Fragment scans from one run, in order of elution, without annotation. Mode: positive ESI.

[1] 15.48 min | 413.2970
over 50%: 178.0868 / 217.0467 / 246.9425 / 261.1164 / 274.0213 / 395.1975

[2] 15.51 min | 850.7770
over 50%: 850.7737
up to 10%: 309.0603 / 334.1943 / 351.2029 / 515.8702 / 549.3400 / 578.8836 / 742.5062 / 767.4806 / 806.6879

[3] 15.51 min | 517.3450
over 50%: 280.9727 / 297.0408 / 350.9459 / 370.1230 / 401.1376 / 435.9482 / 436.9868 / 477.2518 / 514.1890

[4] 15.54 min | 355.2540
over 50%: 87.9763 / 160.0809 / 163.0728 / 189.9039 / 203.0628 / 241.0335 / 244.1748 / 310.3164 / 315.0764

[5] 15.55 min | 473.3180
over 50%: 161.0235 / 184.9860 / 235.0902 / 270.9504 / 279.1831 / 357.1458 / 376.2651 / 387.1786 / 390.0159 / 438.4124
10 to 50%: 273.1428

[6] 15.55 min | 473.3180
over 50%: 446.2472
10 to 50%: 145.0275 / 245.0779 / 305.1652 / 306.1223 / 313.9413 / 319.1777 / 350.8549 / 409.1830 / 425.2664 / 426.2724 / 446.3267

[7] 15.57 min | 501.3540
over 50%: 122.0753 / 195.1139 / 240.9620 / 244.9285 / 295.1772 / 306.9527 / 340.6724 / 398.2019

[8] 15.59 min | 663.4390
over 50%: 551.3280 / 607.3889
10 to 50%: 495.2690 / 552.3315 / 608.3975
up to 10%: 225.2557 / 274.8825 / 439.1982 / 439.2163 / 496.2685 / 552.3044 / 552.3542

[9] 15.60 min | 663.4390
over 50%: 551.3309 / 607.3949
10 to 50%: 495.2675 / 552.3340 / 608.3949
up to 10%: 496.2742

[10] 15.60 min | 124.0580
over 50%: 66.0368 / 83.0608
10 to 50%: 107.0638

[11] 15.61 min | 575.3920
over 50%: 492.0269
10 to 50%: 201.0280 / 209.1141 / 219.0487 / 266.9910 / 500.2675 / 530.3692 / 534.9805 / 541.3030

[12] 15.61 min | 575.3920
over 50%: 89.0604 / 138.0699 / 213.0144 / 305.1772 / 553.8011

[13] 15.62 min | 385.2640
over 50%: 209.1196 / 385.2626
10 to 50%: 107.0955 / 107.9709 / 151.0309 / 181.0752 / 187.0643 / 211.0243 / 273.1289

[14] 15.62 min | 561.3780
over 50%: 561.3774
10 to 50%: 171.0049 / 198.9944 / 263.0565 / 276.0828 / 276.1231 / 501.3945

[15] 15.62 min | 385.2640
over 50%: 147.0488 / 183.0603 / 207.1458 / 237.1121 / 251.1225 / 287.1266
10 to 50%: 151.0511 / 178.1269 / 250.1561 / 345.2126

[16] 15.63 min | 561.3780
over 50%: 195.1297 / 513.5735
10 to 50%: 165.0891 / 195.1359 / 205.0204 / 348.6798 / 443.2871 / 445.1581 / 480.9674

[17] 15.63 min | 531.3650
over 50%: 161.0269 / 209.1446 / 367.0717 / 406.0017
10 to 50%: 175.0077 / 189.1256 / 206.0783 / 217.0796 / 507.1290

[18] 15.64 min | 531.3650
over 50%: 243.9348 / 265.0889 / 276.1276 / 295.0992 / 357.9383
10 to 50%: 273.0571 / 400.1505 / 413.8952 / 429.2444

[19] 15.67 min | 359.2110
over 50%: 135.9356 / 319.0600
10 to 50%: 103.9838 / 116.0578 / 119.0891 / 120.0854 / 159.1171 / 185.1173 / 188.0228 / 199.1027 / 324.9980 / 341.3607 / 359.2091

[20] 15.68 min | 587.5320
over 50%: 135.1097 / 177.1116 / 247.9766 / 315.1441 / 336.2071 / 416.9057 / 443.1773 / 496.3124 / 541.3245

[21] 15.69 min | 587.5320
over 50%: 154.9942 / 269.0811 / 285.0208 / 385.1761 / 455.2917 / 532.3919 / 553.0325 / 563.5294

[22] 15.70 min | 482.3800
over 50%: 441.3018
10 to 50%: 133.0892 / 323.7705 / 441.2823 / 442.3005
up to 10%: 175.9509 / 176.0613 / 178.1301 / 259.1247 / 273.0905 / 283.1758 / 441.3257

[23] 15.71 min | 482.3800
over 50%: 441.2940
10 to 50%: 147.0066 / 442.3124
up to 10%: 87.0468 / 172.0123 / 177.1217 / 239.1399 / 283.1852 / 307.2210 / 315.1544 / 320.1520 / 389.8046 / 441.2630 / 442.7859

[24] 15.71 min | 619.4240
over 50%: 239.1494 / 602.3052 / 619.4168
10 to 50%: 351.2197 / 353.2311 / 430.1693 / 530.1519

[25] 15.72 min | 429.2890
over 50%: 150.0692 / 261.1332 / 304.1259

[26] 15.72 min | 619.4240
over 50%: 619.4326
up to 10%: 133.0903 / 266.0080 / 376.0873 / 478.8184 / 493.8577 / 579.3974 / 591.4127

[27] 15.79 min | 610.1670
over 50%: 355.0698
10 to 50%: 221.0819 / 222.0954 / 267.0021 / 281.0489 / 356.0669
up to 10%: 233.9320 / 265.0196 / 323.1512 / 339.0404 / 355.0425 / 357.0641 / 371.0947 / 378.0569 / 415.0549 / 447.3204 / 490.0567 / 588.0735

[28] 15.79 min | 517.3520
over 50%: 133.0809 / 149.0562 / 151.1022 / 289.1478 / 319.0682 / 325.2073 / 326.9850 / 362.1221 / 418.2454

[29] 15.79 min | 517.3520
over 50%: 517.3529
10 to 50%: 247.0571
up to 10%: 73.0550 / 203.0585 / 213.0149 / 230.9628 / 289.0416 / 306.0789 / 349.1877

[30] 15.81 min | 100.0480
over 50%: 58.0339 / 82.0683 / 98.0616
10 to 50%: 55.0523 / 56.0482 / 56.0520 / 58.0270 / 59.0697 / 82.0627

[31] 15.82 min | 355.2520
over 50%: 73.0504 / 197.0218
10 to 50%: 139.0386 / 159.0449 / 164.9249 / 165.0926 / 243.1065 / 243.1759 / 252.0930 / 254.1433

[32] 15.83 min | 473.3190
over 50%: 328.0684 / 347.2075 / 413.2034 / 446.2309 / 446.2464 / 447.2630
10 to 50%: 185.9776

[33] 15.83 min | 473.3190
over 50%: 383.2839
10 to 50%: 145.0214 / 213.0095 / 233.0563 / 252.9664 / 415.2228

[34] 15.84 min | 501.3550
over 50%: 165.0427 / 472.5521
10 to 50%: 135.0793 / 135.0915 / 222.9764 / 245.9971 / 260.9463 / 295.1633 / 323.0066 / 348.8698 / 491.7765

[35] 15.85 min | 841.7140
over 50%: 368.0276 / 534.8185 / 666.9451 / 673.0007 / 739.5099

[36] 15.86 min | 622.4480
over 50%: 349.2098
10 to 50%: 335.1151 / 409.2621 / 425.2369 / 452.2332 / 541.9674

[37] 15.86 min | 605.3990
over 50%: 192.0271 / 226.9536 / 231.0964 / 239.1525 / 434.2399 / 442.3519 / 564.5098

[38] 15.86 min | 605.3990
over 50%: 273.1502 / 573.6888
10 to 50%: 447.3027 / 452.9709 / 545.8109 / 560.2643

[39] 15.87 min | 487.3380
over 50%: 116.1116 / 158.9631 / 237.0730 / 311.1158 / 318.1357 / 335.1819 / 398.2464 / 421.0367 / 459.2842

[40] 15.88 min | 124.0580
over 50%: 83.0625
10 to 50%: 83.0543 / 91.0532 / 107.0682
up to 10%: 81.0517 / 107.0593

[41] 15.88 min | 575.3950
over 50%: 133.0822 / 133.0885 / 159.0793 / 287.1586 / 353.1640

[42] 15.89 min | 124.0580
over 50%: 83.0605
10 to 50%: 66.0331 / 66.0378 / 80.0484 / 84.0682 / 94.0481 / 95.0653

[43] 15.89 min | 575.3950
over 50%: 173.0618 / 195.1127 / 253.0446 / 299.1178
10 to 50%: 133.0864 / 189.0407 / 195.1204 / 319.2564 / 329.1029

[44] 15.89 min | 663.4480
over 50%: 496.2743 / 515.1850 / 527.8726 / 551.3162 / 607.3732 / 607.3946
10 to 50%: 417.1445 / 495.2526 / 552.3334 / 626.5447

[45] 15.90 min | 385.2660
over 50%: 111.1116 / 189.1777 / 194.9655 / 299.1769 / 339.2334
10 to 50%: 74.1000 / 150.0912 / 191.0998 / 215.1349 / 217.1026 / 222.1097 / 256.9881 / 257.1411 / 326.2944 / 385.2658

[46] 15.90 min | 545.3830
over 50%: 118.9771 / 516.2870
10 to 50%: 472.4132

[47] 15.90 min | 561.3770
over 50%: 499.5594 / 501.1991 / 520.3239
10 to 50%: 216.0023 / 223.0580

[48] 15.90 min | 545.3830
over 50%: 545.3837
10 to 50%: 85.0626 / 216.9217 / 243.9364 / 277.1339 / 313.1183 / 367.1931 / 500.3174 / 510.5169 / 515.1796 / 518.2833

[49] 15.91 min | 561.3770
over 50%: 219.1017 / 377.3308
10 to 50%: 157.1064 / 195.1219 / 198.9939 / 209.0388 / 287.1246 / 307.8616 / 357.1518

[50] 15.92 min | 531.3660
over 50%: 219.9469 / 475.3972 / 490.4274
10 to 50%: 205.1599 / 271.1245 / 337.1256 / 423.0137 / 514.2516 / 521.2584

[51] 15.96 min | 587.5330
over 50%: 587.5339
10 to 50%: 226.9515 / 237.0834 / 267.9489 / 384.1156 / 410.2223 / 415.2422 / 433.4826 / 464.9241 / 480.7933

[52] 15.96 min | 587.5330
over 50%: 62.9828 / 235.0210 / 246.0389 / 285.2015 / 294.9932 / 505.9652 / 539.3670 / 561.2441

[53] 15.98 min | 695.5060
over 50%: 695.5148
10 to 50%: 532.9606
up to 10%: 253.0376 / 425.1130 / 456.8012 / 501.2812 / 535.0767 / 571.5682 / 684.1951

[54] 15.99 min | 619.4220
over 50%: 145.0991 / 205.0279 / 253.2898 / 261.9669 / 275.0798 / 423.1974 / 483.9682 / 519.3178

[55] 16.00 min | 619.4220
over 50%: 117.9666 / 183.0037 / 188.0481 / 281.0787 / 321.1668 / 367.2010 / 531.3107 / 579.9347
10 to 50%: 528.5809

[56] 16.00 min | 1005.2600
over 50%: 1005.2679
10 to 50%: 307.8643 / 506.3311 / 587.5500 / 668.9278 / 712.9709 / 731.9356 / 778.8783 / 963.9419 / 990.4097 / 1003.3101

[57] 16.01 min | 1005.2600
over 50%: 1005.2469
up to 10%: 376.1122 / 377.1413 / 382.2074 / 570.8547 / 753.1476 / 977.6697 / 991.9766

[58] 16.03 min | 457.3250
over 50%: 261.1328 / 261.1429 / 287.1661 / 413.1997 / 416.1750 / 440.7750

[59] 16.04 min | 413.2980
over 50%: 265.1895 / 413.2928
10 to 50%: 107.9723 / 171.0043 / 201.0865 / 297.0172 / 312.2114 / 315.1186 / 355.2827 / 369.1220

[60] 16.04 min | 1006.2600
over 50%: 1006.2457
up to 10%: 215.1258 / 320.1836 / 520.0469 / 661.4118 / 754.5724 / 960.7840 / 991.9149

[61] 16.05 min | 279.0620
over 50%: 201.0462
10 to 50%: 202.0506
up to 10%: 173.0473 / 173.0576

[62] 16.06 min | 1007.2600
over 50%: 728.1755 / 994.2048
10 to 50%: 189.0578 / 241.0478 / 261.9611 / 531.4494 / 565.5576 / 692.1920 / 920.9454 / 926.9257

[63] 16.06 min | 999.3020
over 50%: 371.0983
10 to 50%: 282.0562 / 298.0805 / 341.0253 / 355.0684 / 356.0627 / 356.0774 / 357.0579 / 372.1041 / 373.0983 / 429.0833 / 430.0966 / 445.1286 / 446.1151 / 447.1207 / 504.1046 / 999.2923
up to 10%: 222.1021

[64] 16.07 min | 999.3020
over 50%: 371.1025
10 to 50%: 223.0637 / 281.0492 / 295.1111 / 355.0685 / 355.0783 / 357.0594 / 372.1054 / 429.0852 / 430.0905 / 445.1159 / 445.1318 / 446.1157 / 446.1333 / 503.1009 / 503.1158 / 519.1302 / 726.1848

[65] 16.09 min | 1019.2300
over 50%: 1019.2234
up to 10%: 326.9381 / 417.1106 / 560.7426 / 691.1158 / 697.8161 / 731.7342 / 778.8484 / 815.9258 / 816.1525 / 871.4038 / 938.3396

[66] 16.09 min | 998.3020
over 50%: 355.0762 / 371.1077 / 445.1179
10 to 50%: 223.0626 / 281.0529 / 281.0600 / 297.0828 / 341.0134 / 356.0738 / 372.0990 / 429.0906 / 430.0894 / 503.1009 / 504.1149
up to 10%: 223.0768 / 446.1118 / 503.1269 / 854.7357

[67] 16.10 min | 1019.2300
over 50%: 1019.2186
up to 10%: 320.0410 / 631.5751 / 733.4693 / 834.4759 / 848.1000 / 884.0083 / 909.7410 / 944.3911 / 977.9960

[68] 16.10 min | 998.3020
over 50%: 355.0726 / 371.1031 / 445.1206
10 to 50%: 281.0533 / 356.0934 / 372.1024 / 429.0817 / 429.1013 / 430.0949 / 445.1385 / 446.1195 / 503.1078
up to 10%: 221.0865 / 223.0576 / 282.0486 / 295.1140 / 431.1104 / 519.1461

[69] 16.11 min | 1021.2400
over 50%: 1021.2370
up to 10%: 435.3155 / 509.1969 / 561.1875 / 593.0460 / 709.4823 / 869.7291 / 887.1254 / 892.4532 / 1016.2571

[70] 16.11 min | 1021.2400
over 50%: 829.2531 / 868.9847
10 to 50%: 519.8415 / 624.7767 / 668.9345 / 685.4868 / 728.2596 / 741.0663 / 809.8234

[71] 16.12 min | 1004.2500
over 50%: 1004.2430
up to 10%: 119.0730 / 507.0876 / 571.9955

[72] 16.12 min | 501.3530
over 50%: 73.0255 / 120.9869 / 235.1394 / 272.0078 / 290.1798 / 295.1660 / 319.1257 / 321.0811 / 326.9622 / 349.2768
10 to 50%: 135.0803 / 210.9827 / 258.9696 / 323.1142

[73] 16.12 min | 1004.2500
over 50%: 1004.2450
up to 10%: 801.3510 / 834.3708 / 912.0789

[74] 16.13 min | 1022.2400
over 50%: 1022.2432
10 to 50%: 671.4669 / 980.9304
up to 10%: 685.1592 / 824.2136 / 1005.1951

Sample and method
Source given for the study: cover crops
Preparation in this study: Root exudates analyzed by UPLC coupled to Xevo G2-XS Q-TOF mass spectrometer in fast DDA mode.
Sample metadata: material: root exudate
Data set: CoverCrop RootExudates LCMS/MS DDA
